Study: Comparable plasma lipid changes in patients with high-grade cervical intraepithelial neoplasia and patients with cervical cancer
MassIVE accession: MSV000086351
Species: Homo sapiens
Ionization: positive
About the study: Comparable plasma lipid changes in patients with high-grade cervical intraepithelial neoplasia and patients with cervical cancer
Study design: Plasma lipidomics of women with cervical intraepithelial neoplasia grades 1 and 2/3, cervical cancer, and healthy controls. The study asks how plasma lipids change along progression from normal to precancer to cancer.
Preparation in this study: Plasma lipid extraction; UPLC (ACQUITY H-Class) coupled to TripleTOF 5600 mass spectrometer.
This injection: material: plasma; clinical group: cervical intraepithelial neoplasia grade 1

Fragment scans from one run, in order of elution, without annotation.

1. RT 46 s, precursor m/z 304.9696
strong (>30%): 304.968 222.963 222.967 222.973
medium (5-30%): 64.981 113.057 244.870

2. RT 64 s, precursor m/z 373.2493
strong (>30%): 373.249 88.112 286.138 286.143 286.148
medium (5-30%): 88.109 88.120 286.155 59.070

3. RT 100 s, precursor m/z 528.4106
strong (>30%): 528.409
medium (5-30%): 511.406 511.377 133.084 142.065 177.109 358.946 383.126 457.358 466.800 466.834 466.934 468.254 484.176

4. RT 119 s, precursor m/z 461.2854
strong (>30%): 461.288
medium (5-30%): 59.061 188.883 239.967 252.915 278.938 288.908 320.154 343.235 357.884 373.001 374.246 398.925 400.886

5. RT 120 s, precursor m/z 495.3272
strong (>30%): 495.326 495.332
medium (5-30%): 184.068 184.072 468.306
weak (<5%): 59.061 368.867 410.047

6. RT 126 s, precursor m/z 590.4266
strong (>30%): 590.435
medium (5-30%): 531.232 573.401

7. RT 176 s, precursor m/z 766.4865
strong (>30%): 766.482 766.490 766.497 518.314 518.331
medium (5-30%): 518.321 518.308 519.322 519.335 519.312

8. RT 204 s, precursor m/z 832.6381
strong (>30%): 832.628 832.636
medium (5-30%): 510.365
weak (<5%): 160.964

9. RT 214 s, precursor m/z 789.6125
strong (>30%): 789.601 789.613
weak (<5%): 153.100 701.918 717.675 725.497 727.375 728.072 736.365

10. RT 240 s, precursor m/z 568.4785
strong (>30%): 568.476 568.483
medium (5-30%): 551.449 465.230 465.242 551.442 551.465 533.452 551.419

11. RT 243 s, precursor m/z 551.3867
strong (>30%): 551.385 551.392
medium (5-30%): 533.459
weak (<5%): 105.071

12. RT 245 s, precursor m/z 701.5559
strong (>30%): 701.558 701.565 701.546
medium (5-30%): 684.419
weak (<5%): 178.117 265.159 618.241 637.781 639.813 640.371 660.255 677.436

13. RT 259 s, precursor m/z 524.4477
strong (>30%): 524.442 524.451
medium (5-30%): 507.411 507.421 507.430 506.355

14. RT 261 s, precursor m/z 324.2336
strong (>30%): 279.157 112.070 112.079 149.026 205.083 205.099 279.150

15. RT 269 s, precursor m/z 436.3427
strong (>30%): 436.339 391.280 391.286 419.369
medium (5-30%): 419.374 419.363 149.021

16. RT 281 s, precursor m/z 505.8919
strong (>30%): 505.893 497.375
medium (5-30%): 497.394 497.369 362.714 496.865 497.860
weak (<5%): 74.099

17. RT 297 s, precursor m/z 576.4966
strong (>30%): 576.498 576.504 279.226 279.231 559.463
medium (5-30%): 559.477 559.470 279.221 279.243

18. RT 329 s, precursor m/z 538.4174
strong (>30%): 538.421
medium (5-30%): 505.094 521.399 283.040 521.118

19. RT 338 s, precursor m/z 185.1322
strong (>30%): 84.083 126.090 58.070 125.018 143.077 144.010 170.090

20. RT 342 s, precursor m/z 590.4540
strong (>30%): 590.462 590.452
medium (5-30%): 59.063 429.926 440.901 443.302 466.882 471.282 484.946 486.254 502.989 503.040 528.912 530.157

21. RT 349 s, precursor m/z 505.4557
strong (>30%): 505.458 505.449 496.874
medium (5-30%): 59.066

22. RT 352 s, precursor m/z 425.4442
strong (>30%): 88.116 88.112 425.447
medium (5-30%): 338.329

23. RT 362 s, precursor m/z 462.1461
strong (>30%): 445.125 462.142 445.116 462.151 429.092 445.107 445.131
medium (5-30%): 429.101 341.024 341.006 417.907 445.227

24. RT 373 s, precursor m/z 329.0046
strong (>30%): 329.000 329.007
medium (5-30%): 174.991 252.994 98.986 174.986 176.989 250.998 98.984 312.183

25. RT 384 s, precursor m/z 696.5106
strong (>30%): 696.508 696.519 696.501
medium (5-30%): 652.351
weak (<5%): 281.139

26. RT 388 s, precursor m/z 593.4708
strong (>30%): 593.478 593.464
medium (5-30%): 584.911

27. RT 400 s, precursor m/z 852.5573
strong (>30%): 852.560 852.552
medium (5-30%): 184.068

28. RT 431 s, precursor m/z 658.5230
strong (>30%): 658.516 658.523
medium (5-30%): 497.379 497.392 497.369 641.478
weak (<5%): 104.115

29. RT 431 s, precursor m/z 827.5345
strong (>30%): 827.541 827.525
medium (5-30%): 804.548
weak (<5%): 184.070

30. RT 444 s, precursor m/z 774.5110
strong (>30%): 774.513
medium (5-30%): 766.520
weak (<5%): 88.112

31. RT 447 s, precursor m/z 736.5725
strong (>30%): 736.564 678.508 678.501 678.486 736.579
medium (5-30%): 678.549

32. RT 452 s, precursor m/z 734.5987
strong (>30%): 676.533 676.547 734.594 676.566 676.558 734.605 676.514
medium (5-30%): 675.566

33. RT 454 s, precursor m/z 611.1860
strong (>30%): 611.187
medium (5-30%): 220.972 281.045 302.128 356.062 358.246 465.008 476.158

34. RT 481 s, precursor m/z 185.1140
strong (>30%): 185.112 185.116
medium (5-30%): 84.081 100.108 126.088
weak (<5%): 58.074

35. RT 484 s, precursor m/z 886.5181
strong (>30%): 886.531 886.510 842.520 842.532 842.552

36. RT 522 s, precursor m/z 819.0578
strong (>30%): 807.576 807.564 819.059 819.051 807.556 806.572 808.564

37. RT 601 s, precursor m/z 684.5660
strong (>30%): 684.560 684.571
medium (5-30%): 338.267 667.526 105.073

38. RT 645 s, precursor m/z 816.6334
strong (>30%): 816.638 758.589
medium (5-30%): 758.558

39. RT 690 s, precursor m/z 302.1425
strong (>30%): 302.145 302.138
medium (5-30%): 285.177 285.241 285.280
weak (<5%): 69.072 88.115 209.155 219.096 225.227 243.137 253.219 257.221

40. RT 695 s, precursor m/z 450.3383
strong (>30%): 450.338 59.062
medium (5-30%): 60.067
weak (<5%): 59.073 59.082 60.062 60.969 387.953 392.239 409.023 409.108

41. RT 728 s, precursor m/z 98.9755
strong (>30%): 98.975 98.973
medium (5-30%): 54.995 54.988 58.071
weak (<5%): 81.069

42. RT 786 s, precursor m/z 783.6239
strong (>30%): 783.612 783.624 783.632
medium (5-30%): 759.610 761.609
weak (<5%): 184.068

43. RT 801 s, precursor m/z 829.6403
strong (>30%): 829.638 829.650
medium (5-30%): 184.074

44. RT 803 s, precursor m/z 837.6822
strong (>30%): 837.689 837.677
medium (5-30%): 184.070

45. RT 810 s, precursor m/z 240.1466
strong (>30%): 240.145 127.088 127.085 180.974
medium (5-30%): 85.040 127.082 127.101 139.008 198.122

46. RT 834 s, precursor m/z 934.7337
strong (>30%): 934.721 934.730 876.675 934.738 876.688 876.701 876.663 876.654 876.709
medium (5-30%): 876.642

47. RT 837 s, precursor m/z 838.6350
strong (>30%): 838.639 838.627
medium (5-30%): 780.577
weak (<5%): 361.260

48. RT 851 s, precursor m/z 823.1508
strong (>30%): 823.146 823.158 809.658
medium (5-30%): 809.634 810.639 810.647 809.646 810.667 810.623

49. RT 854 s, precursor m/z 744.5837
strong (>30%): 744.595 744.583
medium (5-30%): 603.574
weak (<5%): 59.062

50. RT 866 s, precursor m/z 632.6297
strong (>30%): 632.622 632.630 632.637
medium (5-30%): 614.622
weak (<5%): 59.062 102.130

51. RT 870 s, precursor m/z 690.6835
strong (>30%): 690.691 690.680
medium (5-30%): 59.068

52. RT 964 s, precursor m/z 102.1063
strong (>30%): 60.048 60.085 74.098
medium (5-30%): 58.068 72.083

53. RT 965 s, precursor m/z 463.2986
strong (>30%): 463.300 446.113 446.130 446.119 179.025
medium (5-30%): 430.088 446.104 430.082

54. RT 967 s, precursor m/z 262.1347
strong (>30%): 262.134 262.138
weak (<5%): 88.113 113.058 131.000 150.026 151.084 163.023 177.074 178.053 179.080 185.122 191.108 202.120

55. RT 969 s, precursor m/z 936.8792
strong (>30%): 936.878 936.891 936.869
weak (<5%): 77.916

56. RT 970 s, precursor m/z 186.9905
strong (>30%): 186.991 169.966 127.956 169.963
medium (5-30%): 169.974 88.023 145.097 104.991

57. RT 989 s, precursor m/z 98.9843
strong (>30%): 98.982
medium (5-30%): 54.987 54.993 58.066 58.071 80.976 56.966 58.076 71.992 72.051 82.077

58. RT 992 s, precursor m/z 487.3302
strong (>30%): 429.276 487.337 429.262 487.325

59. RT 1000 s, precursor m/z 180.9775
strong (>30%): 139.998 180.978 122.981 122.968 163.998

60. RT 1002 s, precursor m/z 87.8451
strong (>30%): 88.113 88.114 88.112 88.116
medium (5-30%): 88.117 88.110

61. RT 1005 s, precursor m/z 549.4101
strong (>30%): 549.407 549.414 540.893

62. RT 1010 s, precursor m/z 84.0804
strong (>30%): 84.081 84.078 84.086
medium (5-30%): 84.052
weak (<5%): 84.045

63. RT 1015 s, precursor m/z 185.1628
strong (>30%): 185.162
medium (5-30%): 84.080 170.092 123.979 142.967 167.968

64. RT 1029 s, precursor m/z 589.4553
strong (>30%): 589.455 589.466 589.442 589.479 589.500 589.424 589.400 589.486
medium (5-30%): 589.315 589.383 589.301 589.308 589.517 589.195

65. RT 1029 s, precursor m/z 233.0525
strong (>30%): 233.052 173.031 173.036
medium (5-30%): 132.006 175.003 99.079

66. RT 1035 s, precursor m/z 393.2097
strong (>30%): 393.209 149.021
medium (5-30%): 150.024 169.036 113.132 151.026 167.028 168.032 281.165

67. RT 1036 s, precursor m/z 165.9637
strong (>30%): 165.966 165.962
medium (5-30%): 80.948 124.936 149.131 80.953 107.970 121.977 80.946 124.090 124.113

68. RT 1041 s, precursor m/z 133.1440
strong (>30%): 133.141 133.146
medium (5-30%): 86.099 87.103 87.099
weak (<5%): 58.074 73.041 87.957 88.014 116.156

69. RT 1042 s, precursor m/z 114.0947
strong (>30%): 114.093 114.096
medium (5-30%): 86.097
weak (<5%): 57.936 70.050 79.063 85.940 86.056 96.081 97.075

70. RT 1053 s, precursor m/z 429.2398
strong (>30%): 429.245 429.236
medium (5-30%): 59.062 59.069 173.035

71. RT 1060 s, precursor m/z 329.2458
strong (>30%): 329.243 329.248
medium (5-30%): 174.993 252.998 176.984 250.995 98.981 174.986 252.987 285.012

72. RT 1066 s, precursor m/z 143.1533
strong (>30%): 143.157 143.152
medium (5-30%): 84.081 84.087 101.105 101.109 59.062 100.111 55.062

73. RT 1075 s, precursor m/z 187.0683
strong (>30%): 105.031 104.992 105.028 187.067 145.099 105.024 145.096 169.965

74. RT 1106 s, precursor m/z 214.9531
strong (>30%): 173.127 214.950 173.088 173.133
medium (5-30%): 127.112 131.082 154.932

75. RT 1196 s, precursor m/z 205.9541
strong (>30%): 150.027 150.030 146.919 149.023 150.021 205.957
medium (5-30%): 149.028 146.924 149.018 205.951
